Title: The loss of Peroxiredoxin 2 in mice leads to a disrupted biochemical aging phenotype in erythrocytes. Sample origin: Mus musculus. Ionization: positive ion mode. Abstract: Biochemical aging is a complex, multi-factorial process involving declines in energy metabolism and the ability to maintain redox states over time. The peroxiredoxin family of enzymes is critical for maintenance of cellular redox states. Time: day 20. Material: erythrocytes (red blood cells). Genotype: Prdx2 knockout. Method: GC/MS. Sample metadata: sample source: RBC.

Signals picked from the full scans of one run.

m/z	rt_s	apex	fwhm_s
75.0	681	1.3e6	1
129.0	681	7.1e5	1
55.1	681	4.0e5	1
116.1	681	3.8e5	2
145.2	681	3.4e5	1
73.0	682	2.1e6	1
132.1	682	5.7e5	1
74.2	682	3.4e5	1
305.2	692	3.9e5	1
73.1	693	7.4e5	1
147.1	693	4.9e5	2
217.2	693	3.6e5	1
274.3	697	9.9e5	1
55.1	697	3.2e5	1
92.1	697	4.9e6	1
91.1	697	3.6e6	1
133.1	697	5.1e5	1
57.1	697	4.7e5	1
105.1	697	4.4e5	1
299.2	716	4.8e5	1
147.1	721	4.0e5	3
73.1	724	8.0e5	2
75.0	724	6.2e5	2
117.1	724	3.9e5	1
73.0	729	1.8e6	1
117.0	729	1.2e6	1
75.0	729	9.4e5	1
341.3	729	7.9e5	1
129.1	729	6.1e5	1
132.0	729	5.6e5	1
55.1	729	4.2e5	1
145.1	729	4.0e5	1
92.1	745	3.8e6	1
91.1	745	3.0e6	1
302.3	745	6.9e5	1
57.2	745	4.6e5	1
55.2	745	3.5e5	1
133.2	745	3.3e5	1
75.1	756	4.0e5	1
92.1	784	4.4e6	1
91.1	784	2.7e6	1
57.1	784	4.7e5	1
55.1	784	4.3e5	1
133.1	784	3.5e5	1
105.1	784	3.5e5	1
149.1	787	3.3e5	1
147.1	796	3.5e5	21
147.1	830	4.2e5	3
206.5	848	3.8e5	2
72.3	864	3.2e5	2
206.4	866	4.0e5	5
206.5	872	4.7e5	2
206.4	874	3.2e5	2
206.2	877	3.3e5	2
146.7	879	4.0e5	1
133.1	879	6.4e5	1
119.1	879	4.6e5	1
359.4	883	2.1e6	1
374.4	883	2.0e6	1
332.3	883	7.7e5	2
358.2	883	5.2e5	2
464.5	883	4.8e5	1
220.3	883	4.5e5	2
449.5	883	4.1e5	2
333.4	883	2.2e6	1
76.1	883	1.2e6	2
151.2	883	1.1e6	2
373.5	883	1.1e6	2
125.1	883	1.1e6	2
165.2	883	1.0e6	2
124.2	883	8.6e5	2
150.2	883	8.2e5	2
206.3	883	7.8e5	3
113.2	883	7.6e5	1
261.3	883	7.2e5	2
164.2	883	7.0e5	2
136.2	883	6.3e5	2
221.3	883	5.9e5	2
260.4	883	5.9e5	2
139.2	883	5.8e5	2
218.3	883	5.8e5	2
179.2	883	5.7e5	2
166.2	883	5.7e5	2
167.2	883	5.6e5	1
126.3	883	5.5e5	2
152.2	883	5.2e5	2
99.1	883	5.0e5	2
112.2	883	4.9e5	2
138.2	883	4.3e5	1
125.8	883	3.8e5	2
372.5	883	3.5e5	2
72.2	883	1.6e6	1
153.2	883	5.3e5	2
358.6	883	3.6e5	2
219.3	883	1.1e6	2
122.2	883	1.1e6	2
193.2	883	1.0e6	2
259.3	883	7.8e5	2
110.2	883	6.3e5	2
246.3	883	6.1e5	2
227.3	883	5.3e5	1
202.3	883	3.6e5	2
129.1	884	2.3e7	1
73.0	884	1.3e7	1
329.4	884	1.3e7	1
368.4	884	8.4e6	1
75.0	884	8.0e6	1
95.1	884	6.8e6	1
119.1	884	6.0e6	1
121.1	884	6.0e6	1
145.1	884	5.6e6	1
81.1	884	5.1e6	1
55.1	884	5.0e6	1
107.1	884	4.9e6	1
57.1	884	4.7e6	1
69.1	884	4.6e6	1
353.4	884	4.5e6	1
105.1	884	4.4e6	1
71.1	884	4.1e6	1
93.1	884	4.1e6	1
328.4	884	3.9e6	1
109.1	884	3.8e6	1
159.2	884	3.5e6	1
147.2	884	3.5e6	1
133.1	884	3.5e6	1
120.2	884	3.2e6	1
247.3	884	3.1e6	1
255.3	884	3.0e6	1
79.1	884	3.0e6	1
91.1	884	2.9e6	1
143.2	884	2.8e6	1
67.1	884	2.7e6	1
213.2	884	2.7e6	1
135.2	884	2.6e6	1
161.2	884	2.5e6	1
458.4	884	2.3e6	1
83.1	884	2.3e6	1
160.2	884	2.2e6	1
117.1	884	2.1e6	1
123.1	884	2.0e6	2
128.0	884	2.0e6	1
327.3	884	1.9e6	1
149.2	884	1.9e6	2
146.2	884	1.7e6	2
163.2	884	1.7e6	2
132.2	884	1.7e6	2
203.2	884	1.7e6	1
97.1	884	1.6e6	2
275.3	884	1.6e6	2
217.3	884	1.6e6	1
106.2	884	1.5e6	1
443.4	884	1.5e6	1
173.2	884	1.5e6	1
111.1	884	1.4e6	2
175.2	884	1.3e6	1
199.2	884	1.3e6	1
94.1	884	1.3e6	2
158.2	884	1.3e6	1
118.2	884	1.3e6	1
157.2	884	1.3e6	1
144.2	884	1.3e6	1
108.2	884	1.2e6	2
215.2	884	1.2e6	1
148.2	884	1.2e6	2
367.4	884	1.2e6	1
134.2	884	1.2e6	2
201.2	884	1.1e6	1
92.2	884	1.1e6	1
189.2	884	1.1e6	1
191.2	884	1.1e6	2
233.2	884	1.1e6	2
96.1	884	1.1e6	2
77.0	884	1.1e6	1
116.1	884	1.0e6	1
137.2	884	1.0e6	2
185.2	884	9.8e5	1
155.1	884	9.7e5	1
56.2	884	9.6e5	2
142.1	884	9.1e5	1
205.3	884	8.7e5	2
127.2	884	8.6e5	2
177.2	884	8.5e5	2
80.2	884	8.3e5	2
326.4	884	8.2e5	2
70.2	884	8.1e5	2
301.3	884	7.9e5	1
162.2	884	7.7e5	2
214.3	884	7.6e5	1
104.1	884	7.5e5	1
197.2	884	7.4e5	1
174.2	884	7.3e5	1
115.1	884	7.0e5	1
187.2	884	7.0e5	2
274.3	884	6.7e5	2
245.4	884	6.5e5	1
103.1	884	6.3e5	1
68.1	884	6.2e5	2
171.2	884	6.2e5	1
259.5	884	6.1e5	2
196.2	884	5.8e5	1
